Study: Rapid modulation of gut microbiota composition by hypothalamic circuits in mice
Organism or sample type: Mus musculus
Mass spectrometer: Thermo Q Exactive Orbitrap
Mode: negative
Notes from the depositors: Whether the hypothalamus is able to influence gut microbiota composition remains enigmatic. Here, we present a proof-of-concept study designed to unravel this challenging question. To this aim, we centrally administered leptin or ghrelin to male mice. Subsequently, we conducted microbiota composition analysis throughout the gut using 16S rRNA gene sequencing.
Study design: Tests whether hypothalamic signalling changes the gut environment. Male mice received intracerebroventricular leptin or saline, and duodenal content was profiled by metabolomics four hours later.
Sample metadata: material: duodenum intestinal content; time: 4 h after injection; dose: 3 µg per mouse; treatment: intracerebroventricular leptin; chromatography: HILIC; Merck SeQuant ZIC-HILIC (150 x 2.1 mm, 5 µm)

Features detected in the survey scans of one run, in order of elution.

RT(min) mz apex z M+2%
0.24 61.9883 6.6e6 - -
0.46 91.0044 6.4e7 - -
0.62 149.9957 5.1e6 - -
0.62 80.9753 9.9e5 - -
0.68 91.0044 6.8e7 1 -
0.73 68.9958 9.0e5 - -
0.84 465.3054 3.7e7 1 2
0.84 265.1478 7.9e6 - -
0.89 327.2333 2.8e6 - -
0.89 303.2331 1.4e6 1 -
0.95 313.2387 3.9e6 - -
0.95 399.2757 1.6e6 1 -
0.95 423.2756 8.4e5 - -
1.01 91.0044 9.4e7 - -
1.01 112.9870 1.5e7 1 -
1.01 453.2860 3.7e6 - -
1.01 128.0367 2.2e6 1 -
1.06 512.2688 1.7e7 1 -
1.06 149.9957 1.3e7 1 -
1.06 499.2924 6.4e6 - -
1.12 235.0259 1.6e6 - -
1.12 89.0251 1.3e6 1 -
1.12 331.1223 8.4e5 - -
1.18 61.9883 7.3e6 - -
1.18 103.0412 1.5e6 - -
1.18 121.0309 1.1e6 - -
1.18 340.1187 8.6e5 1 3
1.23 221.0129 1.5e6 - -
1.29 182.9895 1.3e8 1 -
1.29 228.9945 7.9e7 1 -
1.29 514.2842 1.1e7 1 3
1.29 61.9883 1.0e7 - -
1.29 132.9931 2.5e6 - -
1.29 245.9843 2.2e6 - -
1.29 125.9302 1.4e6 - -
1.29 166.9947 1.2e6 - -
1.34 129.0571 5.9e7 1 -
1.34 117.0571 5.8e7 - -
1.34 172.0990 3.7e7 - -
1.34 131.0726 8.4e6 - -
1.34 103.0411 7.7e6 1 -
1.34 83.0255 5.5e6 - -
1.34 187.0985 9.8e5 - -
1.40 158.0834 3.1e6 - -
1.40 375.2756 9.7e5 - -
1.40 145.0518 9.6e5 - -
1.40 133.0155 8.5e5 - -
1.45 222.0271 3.7e7 - -
1.45 465.3049 3.3e7 - -
1.45 190.0553 2.0e7 - -
1.45 202.1093 4.2e6 - -
1.45 235.0650 1.7e6 - -
1.45 195.0341 8.9e5 - -
1.51 112.9870 2.4e8 1 -
1.51 135.9722 7.1e7 - -
1.51 68.9958 1.3e7 - -
1.51 206.0135 1.0e7 - -
1.51 217.0657 1.0e7 - -
1.51 135.0312 6.5e6 - -
1.51 89.0227 4.8e6 - -
1.51 91.0292 4.7e6 - -
1.51 137.9680 3.1e6 1 -
1.51 86.0002 2.8e6 - -
1.51 453.2856 2.8e6 - -
1.51 124.9563 2.4e6 - -
1.51 296.9814 1.7e6 - -
1.51 372.1854 8.6e5 - -
1.56 385.2234 1.7e7 1 -
1.56 371.2078 1.4e7 - -
1.56 130.0522 1.2e7 - -
1.56 273.0201 1.0e7 - -
1.56 131.0362 2.8e6 - -
1.56 129.0207 2.7e6 - -
1.56 147.0675 1.7e6 - -
1.62 90.0286 6.1e6 - -
1.62 61.9883 1.9e6 - -
1.62 736.5207 1.5e6 - -
1.62 162.0241 1.4e6 - -
1.67 321.0442 4.1e7 1 4
1.67 337.0388 4.1e6 1 -
1.67 253.0176 2.4e6 - -
1.73 218.1039 2.3e7 1 -
1.73 163.0260 8.7e6 - -
1.73 207.0516 4.9e6 - -
1.73 254.0801 4.1e6 - -
1.73 281.0989 3.9e6 - -
1.73 126.9372 1.3e6 - -
1.73 256.0771 1.3e6 - -
1.73 333.0075 1.1e6 - -
1.73 128.9343 9.1e5 - -
1.78 115.0050 3.4e6 - -
1.83 259.1297 2.5e6 - -
1.83 241.1196 1.9e6 - -
1.83 192.0345 1.3e6 - -
1.89 117.0207 3.7e8 1 -
1.89 73.0297 1.4e7 - -
1.89 111.0214 7.1e6 - -
1.89 201.0888 5.0e6 - -
1.89 301.0151 4.4e6 - -
1.89 61.9883 3.9e6 - -
1.89 99.0097 3.3e6 - -
1.89 267.0274 1.8e6 - -
1.89 346.1694 1.4e6 - -
1.89 293.0632 1.4e6 - -
1.89 478.2629 1.1e6 - -
1.89 366.1018 9.5e5 - -
1.89 151.0445 8.6e5 - -
1.94 221.0128 4.0e6 1 -
1.94 117.0160 2.1e6 - -
1.94 117.0242 2.0e6 - -
1.94 351.0908 1.9e6 - -
1.94 193.0183 1.0e6 - -
2.00 264.0182 2.4e7 - -
2.00 231.9924 1.5e6 - -
2.00 178.8813 1.0e6 - -
2.00 227.1041 9.4e5 - -
2.05 241.0125 1.1e8 1 31
2.05 173.0101 7.6e7 1 -
2.05 205.0360 3.2e7 1 1
2.05 251.0409 2.6e7 1 -
2.05 379.0520 2.0e7 - -
2.05 411.0782 1.7e7 - -
2.05 347.0258 1.3e7 - -
2.05 112.9893 7.4e6 1 -
2.05 129.0207 7.2e6 1 -
2.05 208.9864 6.5e6 1 35
2.05 99.0098 6.5e6 1 -
2.05 145.0154 5.8e6 1 -
2.05 323.0621 4.0e6 1 -
2.05 144.0031 2.4e6 - -
2.05 85.0300 1.5e6 - -
2.05 175.0257 9.7e5 - -
2.05 235.0649 8.6e5 - -
2.11 91.0044 7.6e7 - -
2.11 219.0152 4.9e7 1 -
2.11 295.0671 1.6e7 1 -
2.11 268.0308 1.5e7 1 2
2.11 263.0407 9.3e6 - -
2.11 319.0283 2.6e6 1 -
2.11 116.0366 2.2e6 - -
2.11 236.0051 2.2e6 - -
2.11 332.9787 1.5e6 - -
2.11 281.0512 1.1e6 - -
2.11 334.9756 9.8e5 - -
2.16 61.9883 2.7e6 - -
2.16 161.0467 2.7e6 - -
2.16 75.0090 1.5e6 - -
2.16 865.5059 1.1e6 1 23
2.22 778.5715 1.1e6 1 -
2.27 188.0032 8.0e5 - -
2.33 68.9958 8.9e5 - -
2.38 115.0050 4.8e7 1 1
2.38 231.0151 1.1e7 1 -
2.38 160.0627 1.0e7 1 -
2.38 179.0394 5.4e6 1 -
2.38 61.9883 3.6e6 - -
2.38 71.0139 3.5e6 - -
2.38 387.2027 3.3e6 1 -
2.38 161.0103 1.9e6 - -
2.38 232.0653 1.9e6 1 -
2.38 817.5043 1.7e6 1 -
2.38 128.9343 9.7e5 - -
2.44 196.9770 5.9e7 1 4
2.44 87.0094 6.8e6 - -
2.55 343.1626 2.8e6 1 -
2.55 406.1581 1.9e6 - -
2.55 379.1392 1.0e6 - -
2.60 87.0094 2.0e7 1 1
2.60 126.9372 4.4e6 1 65
2.60 510.2526 4.1e6 1 -
2.60 80.9753 2.9e6 - -
2.60 226.9970 2.5e6 1 -
2.60 393.0651 2.0e6 1 -
2.60 494.2578 1.9e6 1 -
2.60 515.2679 1.8e6 1 -
2.60 319.0970 1.6e6 - -
2.60 415.1975 1.3e6 1 -
2.60 82.9724 1.2e6 - -
2.60 237.0805 1.2e6 - -
2.60 392.1387 1.2e6 1 -
2.60 223.0650 1.1e6 1 -
2.60 133.0155 1.1e6 - -
2.60 769.5055 1.1e6 1 -
2.60 217.0181 8.6e5 - -
2.60 190.0188 8.4e5 - -
2.66 496.2738 2.4e7 1 2
2.66 273.0073 1.2e7 1 3
2.66 187.0732 3.4e6 1 -
2.66 364.1801 2.8e6 1 -
2.66 242.9969 2.1e6 - -
2.66 168.0676 1.3e6 - -
2.66 223.0498 1.1e6 - -
2.76 464.3017 1.9e6 1 5
2.82 91.0044 7.6e7 - -
2.82 128.0367 2.8e7 1 1
2.82 182.0467 4.3e6 1 -
2.82 190.0730 1.2e6 1 -
2.82 68.9958 1.1e6 - -
2.82 134.0505 9.1e5 - -
2.87 160.0449 5.9e7 1 5
